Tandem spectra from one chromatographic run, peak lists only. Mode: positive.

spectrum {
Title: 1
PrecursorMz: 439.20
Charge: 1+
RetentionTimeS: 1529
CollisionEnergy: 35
m/z	Relative intensity
187.24	0.07
191.15	0.09
197.17	0.11
215.07	0.40
233.10	0.12
239.14	0.11
241.24	0.08
245.14	0.06
257.18	0.30
263.19	0.06
275.18	0.08
281.20	0.27
291.05	0.06
299.24	0.22
377.02	0.07
385.16	0.26
403.06	0.66
421.06	1.00
}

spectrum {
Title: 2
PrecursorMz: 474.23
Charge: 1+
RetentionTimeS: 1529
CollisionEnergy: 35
m/z	Relative intensity
191.11	0.15
248.88	0.04
290.32	0.03
335.13	0.04
352.22	0.04
400.86	0.04
403.28	0.04
409.41	0.03
412.36	0.05
428.54	0.07
429.26	0.05
430.27	0.07
437.45	0.08
438.41	0.10
439.36	0.03
455.55	0.16
456.54	1.00
465.34	0.09
}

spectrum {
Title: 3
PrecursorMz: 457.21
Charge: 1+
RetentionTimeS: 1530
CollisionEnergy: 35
m/z	Relative intensity
173.22	0.06
191.10	0.47
209.11	0.56
248.96	0.33
403.18	0.05
420.95	0.14
437.55	0.09
438.24	0.17
438.94	1.00
}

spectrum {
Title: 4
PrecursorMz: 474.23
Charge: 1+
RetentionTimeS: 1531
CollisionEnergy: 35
m/z	Relative intensity
191.14	0.06
282.10	0.03
411.00	0.04
413.11	0.03
414.24	0.03
429.27	0.04
430.22	0.04
438.46	0.17
439.14	0.07
455.37	0.14
456.51	1.00
465.15	0.06
}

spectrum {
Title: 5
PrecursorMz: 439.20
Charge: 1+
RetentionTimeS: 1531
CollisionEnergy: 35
m/z	Relative intensity
191.17	0.10
197.21	0.13
209.28	0.07
215.14	0.47
221.18	0.06
233.11	0.16
239.15	0.12
241.27	0.16
257.11	0.34
275.23	0.11
281.13	0.32
299.14	0.28
317.09	0.07
385.04	0.33
402.52	0.09
403.15	0.62
420.55	0.15
421.16	1.00
}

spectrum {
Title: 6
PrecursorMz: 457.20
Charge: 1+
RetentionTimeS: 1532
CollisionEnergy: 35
m/z	Relative intensity
173.16	0.07
191.10	0.56
209.14	0.67
248.97	0.34
403.05	0.07
421.10	0.14
437.60	0.08
438.29	0.20
438.98	1.00
}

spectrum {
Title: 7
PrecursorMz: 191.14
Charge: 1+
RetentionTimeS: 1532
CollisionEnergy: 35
m/z	Relative intensity
71.07	0.05
85.05	0.07
95.13	0.04
97.11	0.04
105.11	0.03
107.09	0.11
109.05	0.24
121.15	0.36
123.12	0.08
131.16	0.09
133.08	0.11
135.14	0.15
145.16	0.03
147.14	0.22
149.07	0.15
163.09	0.05
173.18	1.00
}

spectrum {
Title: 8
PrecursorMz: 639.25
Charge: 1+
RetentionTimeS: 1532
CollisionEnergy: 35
m/z	Relative intensity
457.23	0.03
475.25	0.06
483.26	0.06
500.34	0.03
501.21	0.07
593.32	0.08
610.35	0.04
611.23	0.14
620.30	0.14
621.23	1.00
}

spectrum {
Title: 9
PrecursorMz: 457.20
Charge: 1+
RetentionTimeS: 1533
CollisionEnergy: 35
m/z	Relative intensity
191.19	0.14
192.27	0.15
209.03	0.13
210.10	0.25
310.16	0.07
320.40	0.05
390.61	0.05
395.09	0.04
397.40	0.04
398.13	0.03
413.15	0.03
414.34	0.03
422.26	0.08
439.06	0.09
440.10	1.00
444.19	0.04
448.67	0.13
449.36	0.19
}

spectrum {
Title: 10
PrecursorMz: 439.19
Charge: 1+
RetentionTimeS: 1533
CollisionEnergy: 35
m/z	Relative intensity
187.14	0.06
191.20	0.10
197.10	0.08
209.16	0.06
215.19	0.32
233.14	0.15
239.20	0.10
241.26	0.19
257.07	0.28
275.25	0.08
281.24	0.27
291.15	0.07
299.10	0.21
377.17	0.06
385.11	0.28
402.54	0.07
403.16	0.56
421.05	1.00
}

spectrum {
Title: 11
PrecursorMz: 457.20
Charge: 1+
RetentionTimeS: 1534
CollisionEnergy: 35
m/z	Relative intensity
135.18	0.03
173.24	0.08
191.11	0.54
209.08	0.88
248.96	0.23
403.02	0.05
420.34	0.03
421.07	0.12
437.19	0.07
437.87	0.06
438.82	1.00
}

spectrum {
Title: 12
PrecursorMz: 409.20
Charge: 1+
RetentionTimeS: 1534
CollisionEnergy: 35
m/z	Relative intensity
215.26	0.05
225.21	0.05
233.07	0.05
243.17	0.09
261.12	0.24
278.87	0.07
303.17	0.07
335.12	0.04
339.97	0.04
351.55	0.03
352.90	0.81
363.11	0.13
364.86	0.03
373.14	0.07
381.15	0.03
391.07	1.00
400.11	0.04
}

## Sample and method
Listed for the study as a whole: Physcomitrium patens, blank sample
Acquired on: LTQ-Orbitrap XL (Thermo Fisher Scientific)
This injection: organism: Physcomitrium patens; treatment: 15N treatment; tissue: gametophore; strain: Gransden
Dataset: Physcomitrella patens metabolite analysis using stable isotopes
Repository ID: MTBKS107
